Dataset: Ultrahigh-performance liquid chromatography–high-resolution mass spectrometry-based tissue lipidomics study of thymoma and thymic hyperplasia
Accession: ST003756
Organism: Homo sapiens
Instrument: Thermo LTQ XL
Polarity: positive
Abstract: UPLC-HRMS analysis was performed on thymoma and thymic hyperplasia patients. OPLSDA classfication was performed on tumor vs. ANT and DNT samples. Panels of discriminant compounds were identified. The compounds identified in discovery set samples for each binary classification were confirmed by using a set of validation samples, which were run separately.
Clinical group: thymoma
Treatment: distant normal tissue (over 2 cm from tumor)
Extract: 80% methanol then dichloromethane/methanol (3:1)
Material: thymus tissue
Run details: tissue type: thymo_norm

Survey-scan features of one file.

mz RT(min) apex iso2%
196.803 0.54 3.3e4 -
292.180 0.54 2.9e4 -
172.094 0.54 2.8e4 -
437.233 0.54 2.6e4 -
446.885 0.54 2.5e4 -
365.161 0.54 2.3e4 -
350.288 0.54 2.3e4 -
268.180 0.54 2.2e4 -
497.233 0.54 2.0e4 -
252.156 0.54 2.0e4 -
155.154 0.54 1.9e4 -
294.938 0.54 1.8e4 -
302.279 0.54 1.7e4 -
393.213 0.54 1.7e4 -
409.187 0.54 1.6e4 -
430.911 0.54 1.4e4 -
564.356 0.54 1.4e4 -
120.065 0.54 1.4e4 -
148.003 0.54 1.3e4 -
242.175 0.54 1.3e4 -
331.273 0.54 9.6e3 -
203.150 0.54 9.4e3 -
233.078 0.54 8.4e3 -
235.180 0.54 6.2e3 -
365.156 0.56 8.9e4 -
166.086 0.56 6.7e4 -
409.181 0.56 5.4e4 -
277.104 0.56 4.8e4 -
289.248 0.56 4.8e4 -
321.130 0.56 4.2e4 -
279.203 0.56 4.2e4 -
287.244 0.56 3.2e4 -
239.149 0.56 3.1e4 -
232.191 0.56 3.0e4 -
234.206 0.56 2.7e4 -
295.177 0.56 2.5e4 -
310.912 0.56 2.5e4 -
588.236 0.56 2.2e4 -
143.048 0.56 1.9e4 -
357.346 0.56 1.7e4 -
238.177 0.56 1.6e4 -
182.080 0.56 1.5e4 -
278.232 0.56 1.3e4 -
176.936 0.56 1.2e4 -
212.164 0.56 1.2e4 -
186.148 0.56 1.2e4 -
173.078 0.56 1.2e4 -
232.227 0.56 1.2e4 -
556.209 0.56 1.1e4 -
172.133 0.56 1.1e4 -
541.258 0.56 9.5e3 -
283.174 0.56 9.2e3 -
106.049 0.56 8.8e3 -
437.239 0.56 8.3e3 -
260.185 0.56 7.6e3 -
284.207 0.56 6.3e3 -
497.199 0.56 6.0e3 -
516.329 0.57 8.2e4 -
266.172 0.57 8.0e4 -
236.162 0.57 7.9e4 -
190.912 0.57 6.8e4 -
259.238 0.57 6.4e4 -
252.136 0.57 6.0e4 -
200.164 0.57 4.6e4 -
273.167 0.57 4.3e4 -
541.210 0.57 4.1e4 -
229.191 0.57 3.1e4 -
147.076 0.57 3.1e4 -
262.243 0.57 2.8e4 -
228.188 0.57 2.7e4 -
256.191 0.57 2.1e4 -
378.319 0.57 2.0e4 -
326.886 0.57 1.7e4 -
193.142 0.57 1.6e4 -
212.148 0.57 1.4e4 -
497.194 0.57 1.2e4 -
251.185 0.57 1.1e4 -
258.110 0.57 1.1e4 -
261.253 0.57 1.0e4 -
207.159 0.57 9.8e3 -
254.151 0.57 6.2e3 -
409.160 0.59 6.7e4 -
226.180 0.59 4.4e4 -
282.146 0.59 3.6e4 -
326.208 0.59 3.3e4 -
148.060 0.59 3.2e4 -
310.234 0.59 3.1e4 -
632.412 0.59 2.7e4 -
284.269 0.59 2.4e4 -
409.166 0.59 2.2e4 -
188.175 0.59 1.9e4 -
476.261 0.59 1.8e4 -
288.253 0.59 1.8e4 -
811.318 0.59 1.7e4 -
519.311 0.59 1.3e4 -
106.950 0.59 1.2e4 -
272.221 0.59 1.2e4 -
165.102 0.59 1.1e4 -
388.258 0.59 9.0e3 -
285.253 0.60 3.3e4 -
